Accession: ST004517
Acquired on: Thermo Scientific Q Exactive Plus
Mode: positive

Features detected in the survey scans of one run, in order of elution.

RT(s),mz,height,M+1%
1032,670.467,4.4e5,46
1038,144.982,6.8e5,-
1047,876.801,4.6e5,60
1060,144.982,8.6e5,-
1062,144.982,9.5e5,-
1062,146.980,4.4e5,-
1072,144.982,1.0e6,-
1072,146.980,4.7e5,-
1079,144.982,1.7e6,-
1081,123.080,1.1e6,9
1082,122.096,2.7e6,10
1082,540.534,7.1e5,36
1083,128.143,3.6e6,8
1083,90.977,2.3e6,-
1083,129.988,1.4e6,-
1083,128.107,1.2e6,-
1083,102.128,3.7e6,5
1083,158.964,3.6e6,-
1083,142.159,2.9e6,10
1083,265.962,1.6e6,-
1083,140.996,1.5e6,-
1083,194.117,1.1e6,-
1083,90.091,1.1e6,-
1083,226.012,7.9e5,-
1083,104.071,5.6e5,-
1083,87.044,5.4e5,-
1083,104.107,5.2e5,-
1083,145.954,5.0e5,-
1083,108.081,4.7e5,-
1083,156.138,4.7e5,-
1084,224.128,2.6e6,-
1084,304.894,1.6e6,14
1084,209.946,1.3e6,-
1084,274.274,1.1e6,-
1084,86.060,1.1e6,-
1084,760.584,8.6e5,41
1084,97.514,7.4e5,-
1084,90.506,4.6e5,-
1085,100.510,4.1e6,-
1085,97.969,3.3e6,-
1085,113.016,2.1e6,-
1085,181.988,1.9e6,-
1085,328.915,1.8e6,-
1085,180.990,1.4e6,-
1085,91.504,1.4e6,-
1085,89.008,1.4e6,-
1085,287.888,1.3e6,-
1085,209.013,1.2e6,-
1085,169.977,1.0e6,-
1085,330.915,7.7e5,-
1085,167.986,7.6e5,-
1085,140.961,7.5e5,-
1085,161.995,7.1e5,-
1085,181.014,6.4e5,-
1085,114.016,6.1e5,-
1085,178.990,5.6e5,-
1085,203.021,5.5e5,-
1085,143.981,5.3e5,-
1085,96.961,5.2e5,-
1085,100.957,5.1e5,-
1085,224.012,4.9e5,-
1085,90.007,4.8e5,-
1085,289.889,4.8e5,-
1086,111.522,3.3e6,-
1086,92.037,3.3e6,6
1086,84.081,2.8e6,9
1086,112.967,2.1e6,-
1086,108.517,2.0e6,-
1086,165.991,1.7e6,-
1086,120.025,1.7e6,-
1086,159.969,1.7e6,-
1086,153.993,1.5e6,-
1086,152.995,1.5e6,-
1086,110.520,1.3e6,-
1086,137.987,1.2e6,-
1086,88.509,1.2e6,-
1086,110.518,1.1e6,-
1086,131.533,1.1e6,-
1086,90.526,1.1e6,-
1086,98.961,9.4e5,-
1086,114.091,8.7e5,-
1086,102.034,7.8e5,-
1086,158.986,7.3e5,-
1086,121.023,7.2e5,-
1086,122.964,6.8e5,-
1086,130.533,6.7e5,-
1086,100.014,5.8e5,-
1086,111.519,5.5e5,-
1086,196.016,4.6e5,-
1086,172.956,2.9e6,-
1086,117.959,1.0e6,-
1086,174.953,9.9e5,-
1086,114.964,5.8e5,-
1087,223.988,2.3e6,-
1087,99.012,1.4e6,-
1087,131.974,1.1e6,-
1087,107.517,1.1e6,-
1087,99.010,6.5e5,-
1087,195.993,5.2e5,-
1088,156.990,1.7e6,-
1088,369.351,5.4e5,-
1089,200.995,1.1e6,-
1090,199.975,4.4e5,-
1095,158.003,4.9e5,-
1109,114.091,3.8e6,-
1112,158.961,2.3e6,-
1119,158.961,2.4e6,-
1139,158.961,2.1e6,-
1142,158.961,2.2e6,-
1144,118.086,3.1e6,-
1145,88.076,1.3e6,-
1156,88.076,1.3e6,-
1163,158.961,2.0e6,-
1163,88.076,1.3e6,-
1165,118.086,2.9e6,-
1169,158.961,2.0e6,-
1171,113.963,1.5e6,-
1175,88.076,1.3e6,-
1176,113.963,1.4e6,-
1177,158.961,2.0e6,-
1180,118.086,3.0e6,-
1182,113.963,1.5e6,-
1186,114.091,2.3e6,-
1187,113.963,1.5e6,-
1192,88.076,1.3e6,-
1193,118.086,2.8e6,-
1194,113.963,1.6e6,-
